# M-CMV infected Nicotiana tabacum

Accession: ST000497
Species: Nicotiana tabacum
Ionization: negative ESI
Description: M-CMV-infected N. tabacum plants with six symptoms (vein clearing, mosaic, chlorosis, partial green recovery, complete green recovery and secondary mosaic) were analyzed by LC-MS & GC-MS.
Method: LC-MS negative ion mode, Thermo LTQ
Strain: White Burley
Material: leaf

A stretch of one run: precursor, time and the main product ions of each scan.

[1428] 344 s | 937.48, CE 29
peak_list = [(497.22, 0.029), (540.30, 0.029), (555.34, 0.358), (628.38, 0.034), (905.56, 0.051), (907.58, 1.000), (908.63, 0.120)]

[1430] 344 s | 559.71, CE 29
peak_list = [(427.37, 1.000), (428.41, 0.341)]

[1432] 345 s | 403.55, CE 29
peak_list = [(148.78, 0.102), (313.29, 0.805), (314.27, 0.160), (331.27, 0.149), (332.31, 0.035), (385.28, 0.036), (387.37, 1.000), (388.40, 0.308)]

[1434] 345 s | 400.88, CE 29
peak_list = [(148.97, 0.134), (151.85, 0.065), (267.16, 0.073), (268.99, 0.176), (311.07, 0.629), (311.78, 0.126), (326.33, 0.094), (339.34, 1.000), (353.23, 0.063), (356.77, 0.136), (357.39, 0.118), (358.38, 0.140), (368.10, 0.133), (369.20, 0.089), (371.35, 0.081), (373.42, 0.067), (381.59, 0.114), (383.22, 0.659), (384.67, 0.070), (385.57, 0.158), (386.35, 0.082), (401.15, 0.141)]

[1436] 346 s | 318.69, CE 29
peak_list = [(242.96, 0.046), (249.08, 0.049), (285.32, 0.115), (286.17, 0.019), (291.35, 0.015), (298.34, 0.750), (299.44, 0.192), (300.29, 0.024), (301.24, 0.041), (303.32, 0.034), (318.51, 1.000)]

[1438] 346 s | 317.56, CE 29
peak_list = [(243.27, 0.028), (254.51, 0.046), (285.44, 0.049), (296.47, 0.057), (297.68, 0.366), (298.50, 1.000), (317.59, 0.266)]

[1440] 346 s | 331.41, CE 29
peak_list = [(313.30, 1.000), (314.29, 0.235), (331.26, 0.246)]

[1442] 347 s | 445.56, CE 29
peak_list = [(191.06, 0.119), (295.25, 0.052), (313.27, 1.000), (314.38, 0.189), (331.28, 0.181), (332.39, 0.041), (415.39, 0.408), (416.42, 0.132), (427.35, 0.141), (428.51, 0.058)]

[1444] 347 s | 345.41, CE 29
peak_list = [(313.26, 1.000), (314.29, 0.223), (331.21, 0.266), (332.25, 0.074)]

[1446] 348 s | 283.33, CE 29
peak_list = [(150.88, 0.020), (239.13, 0.043), (253.56, 0.029), (265.32, 0.772), (266.34, 0.253), (283.23, 1.000)]

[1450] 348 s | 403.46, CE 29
peak_list = [(148.78, 0.106), (313.31, 0.808), (314.27, 0.167), (331.22, 0.149), (332.37, 0.039), (385.37, 0.021), (387.41, 1.000), (388.35, 0.299)]

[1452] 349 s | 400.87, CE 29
peak_list = [(149.01, 0.126), (230.35, 0.148), (269.04, 0.116), (280.15, 0.235), (283.09, 0.605), (294.69, 0.235), (297.17, 0.123), (309.37, 0.286), (311.08, 1.000), (327.44, 0.212), (332.11, 0.291), (357.30, 0.120), (359.47, 0.264), (363.52, 0.136), (373.24, 0.461), (381.48, 0.461), (383.17, 0.973), (384.31, 0.423), (385.54, 0.407), (386.51, 0.248), (387.46, 0.174), (401.02, 0.928)]

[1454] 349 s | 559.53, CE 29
peak_list = [(427.39, 1.000), (428.44, 0.339)]

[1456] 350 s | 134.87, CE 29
peak_list = [(61.14, 0.025), (74.76, 0.037), (86.71, 0.031), (90.84, 0.531), (102.92, 0.066), (103.86, 0.058), (114.87, 0.053), (115.95, 0.045), (116.91, 0.136), (134.77, 1.000)]

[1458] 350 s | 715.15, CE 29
peak_list = [(255.40, 0.055), (272.28, 0.058), (283.24, 1.000), (371.29, 0.061), (435.12, 0.056), (464.66, 0.057), (532.59, 0.127), (533.66, 0.545), (535.72, 0.116), (551.70, 0.192), (552.64, 0.107), (623.83, 0.099), (625.14, 0.214), (625.77, 0.135), (626.65, 0.070), (642.97, 0.055), (681.67, 0.067), (683.80, 0.404), (684.83, 0.233), (695.89, 0.065), (697.54, 0.164), (715.06, 0.368)]

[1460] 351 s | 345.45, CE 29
peak_list = [(313.23, 1.000), (314.28, 0.229), (331.20, 0.264), (332.31, 0.073)]

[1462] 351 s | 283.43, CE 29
peak_list = [(265.23, 0.603), (266.39, 0.132), (268.23, 0.015), (283.24, 1.000)]

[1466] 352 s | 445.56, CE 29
peak_list = [(191.08, 0.122), (295.27, 0.047), (313.18, 1.000), (314.26, 0.223), (331.28, 0.185), (332.33, 0.046), (415.44, 0.375), (416.40, 0.136), (427.41, 0.148), (428.53, 0.055)]

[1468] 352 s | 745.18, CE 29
peak_list = [(249.13, 0.434), (277.26, 1.000), (485.14, 0.051), (513.21, 0.090)]

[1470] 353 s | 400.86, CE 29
peak_list = [(227.90, 0.179), (280.22, 0.261), (297.12, 0.307), (310.27, 0.179), (311.49, 0.775), (313.29, 0.141), (315.15, 0.208), (327.18, 0.166), (346.43, 0.207), (353.40, 0.175), (355.69, 0.147), (357.19, 0.371), (369.30, 0.442), (371.37, 0.412), (373.18, 0.506), (381.36, 0.479), (383.27, 1.000), (384.41, 0.369), (385.41, 0.148), (386.57, 0.182), (391.54, 0.186), (401.25, 0.385)]

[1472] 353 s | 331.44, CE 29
peak_list = [(313.33, 1.000), (314.34, 0.218), (331.28, 0.239)]

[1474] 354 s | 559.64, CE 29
peak_list = [(427.46, 1.000), (428.44, 0.333), (559.60, 0.021)]

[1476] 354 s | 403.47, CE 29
peak_list = [(148.91, 0.116), (313.25, 0.801), (314.23, 0.169), (331.29, 0.144), (332.28, 0.038), (385.47, 0.024), (387.41, 1.000), (388.32, 0.288)]

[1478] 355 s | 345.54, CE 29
peak_list = [(313.19, 1.000), (314.23, 0.237), (331.28, 0.266), (332.23, 0.077)]

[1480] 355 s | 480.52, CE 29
peak_list = [(409.30, 1.000), (410.35, 0.190), (421.40, 0.024), (424.28, 0.760), (425.35, 0.182), (437.42, 0.028)]

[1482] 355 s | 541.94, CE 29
peak_list = [(397.02, 0.129), (407.50, 0.214), (408.28, 0.095), (428.31, 0.093), (446.68, 0.214), (447.50, 0.244), (453.64, 0.179), (455.23, 0.124), (479.50, 0.125), (480.41, 0.948), (481.37, 0.534), (482.50, 0.806), (483.47, 1.000), (484.19, 0.405), (508.49, 0.182), (509.19, 0.105), (510.38, 0.134), (523.53, 0.542), (524.62, 0.240), (525.84, 0.446), (526.74, 0.281), (527.44, 0.147)]

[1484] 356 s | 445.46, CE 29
peak_list = [(191.00, 0.140), (295.22, 0.055), (313.23, 1.000), (314.24, 0.205), (331.36, 0.185), (332.42, 0.039), (415.44, 0.430), (416.45, 0.122), (427.41, 0.146), (428.37, 0.051)]

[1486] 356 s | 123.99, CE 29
peak_list = [(61.64, 0.467), (79.63, 0.337), (90.78, 0.346), (91.91, 0.021), (92.91, 0.019), (123.78, 1.000)]

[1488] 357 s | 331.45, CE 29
peak_list = [(313.26, 1.000), (314.32, 0.223), (331.21, 0.238)]

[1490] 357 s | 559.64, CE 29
peak_list = [(427.34, 1.000), (428.40, 0.313)]

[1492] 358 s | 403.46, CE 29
peak_list = [(148.89, 0.110), (313.26, 0.784), (314.41, 0.181), (331.38, 0.156), (332.39, 0.033), (385.32, 0.025), (387.29, 1.000), (388.38, 0.302)]

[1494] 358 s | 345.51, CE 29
peak_list = [(313.30, 1.000), (314.25, 0.237), (331.32, 0.269), (332.35, 0.071)]

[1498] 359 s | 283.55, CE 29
peak_list = [(154.83, 0.017), (183.30, 0.014), (190.00, 0.023), (196.19, 0.020), (211.00, 0.020), (212.21, 0.027), (226.45, 0.039), (237.21, 0.068), (239.12, 0.098), (240.09, 0.050), (252.00, 0.018), (254.28, 0.015), (264.33, 0.058), (265.29, 0.695), (266.36, 0.089), (283.29, 1.000)]

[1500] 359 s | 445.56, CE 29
peak_list = [(190.96, 0.131), (295.20, 0.053), (313.30, 1.000), (314.26, 0.218), (331.38, 0.178), (332.43, 0.038), (415.48, 0.406), (416.45, 0.130), (427.43, 0.150), (428.34, 0.053)]

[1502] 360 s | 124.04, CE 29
peak_list = [(59.89, 0.044), (61.76, 0.435), (76.90, 0.015), (79.63, 0.416), (90.80, 0.316), (96.80, 0.104), (104.84, 0.067), (106.97, 0.026), (107.87, 0.010), (123.81, 1.000)]

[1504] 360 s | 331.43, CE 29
peak_list = [(313.34, 1.000), (314.35, 0.210), (331.28, 0.234)]

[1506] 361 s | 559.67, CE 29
peak_list = [(427.45, 1.000), (428.46, 0.306)]

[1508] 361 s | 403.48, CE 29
peak_list = [(148.90, 0.111), (313.19, 0.785), (314.22, 0.164), (331.38, 0.150), (332.43, 0.032), (385.28, 0.023), (387.35, 1.000), (388.37, 0.300)]

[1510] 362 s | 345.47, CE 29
peak_list = [(313.27, 1.000), (314.26, 0.226), (331.28, 0.269), (332.25, 0.070)]

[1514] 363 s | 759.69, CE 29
peak_list = [(627.75, 1.000), (628.71, 0.388)]

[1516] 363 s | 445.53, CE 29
peak_list = [(190.90, 0.126), (295.33, 0.060), (313.27, 1.000), (314.32, 0.205), (331.31, 0.187), (332.32, 0.040), (415.32, 0.380), (416.36, 0.135), (427.44, 0.141), (428.45, 0.051)]

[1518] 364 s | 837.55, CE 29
peak_list = [(559.40, 1.000), (560.39, 0.228)]

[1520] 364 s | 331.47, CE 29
peak_list = [(313.27, 1.000), (314.26, 0.240), (331.34, 0.253)]

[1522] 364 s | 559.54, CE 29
peak_list = [(427.46, 1.000), (428.44, 0.302)]

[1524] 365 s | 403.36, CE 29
peak_list = [(148.82, 0.107), (313.34, 0.795), (314.36, 0.167), (331.27, 0.160), (332.34, 0.038), (387.34, 1.000), (388.33, 0.304)]

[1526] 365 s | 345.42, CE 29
peak_list = [(313.32, 1.000), (314.29, 0.224), (331.30, 0.260), (332.24, 0.073)]

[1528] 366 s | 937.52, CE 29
peak_list = [(540.22, 0.086), (555.29, 1.000), (627.34, 0.058), (628.29, 0.023), (907.66, 0.979), (908.67, 0.066)]

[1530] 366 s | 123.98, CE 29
peak_list = [(61.77, 0.309), (79.69, 0.310), (90.75, 0.346), (95.96, 0.029), (103.94, 0.050), (105.03, 0.034), (123.88, 1.000)]

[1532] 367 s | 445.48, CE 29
peak_list = [(176.96, 0.025), (190.93, 0.110), (295.35, 0.047), (313.34, 1.000), (314.29, 0.218), (331.31, 0.182), (332.30, 0.042), (415.35, 0.381), (416.38, 0.124), (427.49, 0.136), (428.56, 0.053)]

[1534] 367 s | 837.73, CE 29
peak_list = [(559.28, 1.000), (560.36, 0.253), (577.27, 0.032), (703.80, 0.023), (745.74, 0.039)]

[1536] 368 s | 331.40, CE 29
peak_list = [(313.38, 1.000), (314.34, 0.212), (331.36, 0.242)]

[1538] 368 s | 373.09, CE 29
peak_list = [(331.45, 0.056), (341.31, 1.000), (342.30, 0.274), (353.34, 0.022), (354.47, 0.045), (355.33, 0.096), (356.13, 0.037), (359.26, 0.317), (360.43, 0.092), (373.34, 0.077)]

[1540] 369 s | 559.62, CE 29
peak_list = [(427.41, 1.000), (428.42, 0.318)]

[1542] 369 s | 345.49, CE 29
peak_list = [(313.38, 1.000), (314.34, 0.207), (331.32, 0.270), (332.28, 0.067)]

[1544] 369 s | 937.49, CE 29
peak_list = [(540.35, 0.095), (555.35, 1.000), (627.28, 0.054), (628.40, 0.023), (907.65, 0.945), (908.70, 0.072)]

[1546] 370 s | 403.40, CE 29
peak_list = [(148.90, 0.116), (313.21, 0.833), (314.33, 0.182), (331.25, 0.155), (332.30, 0.041), (385.41, 0.020), (387.36, 1.000), (388.37, 0.319)]

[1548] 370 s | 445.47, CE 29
peak_list = [(176.97, 0.040), (190.99, 0.128), (295.22, 0.052), (313.31, 1.000), (314.30, 0.221), (331.36, 0.196), (332.45, 0.043), (415.40, 0.383), (416.43, 0.125), (427.36, 0.136), (428.40, 0.056)]

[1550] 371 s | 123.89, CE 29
peak_list = [(59.85, 0.055), (61.63, 0.399), (76.91, 0.021), (79.52, 0.315), (85.98, 0.008), (90.79, 0.268), (104.79, 0.062), (108.81, 0.057), (123.80, 1.000)]

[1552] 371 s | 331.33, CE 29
peak_list = [(313.36, 1.000), (314.32, 0.214), (331.31, 0.249)]

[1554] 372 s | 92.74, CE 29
peak_list = [(59.90, 0.002), (60.73, 0.011), (92.76, 1.000)]
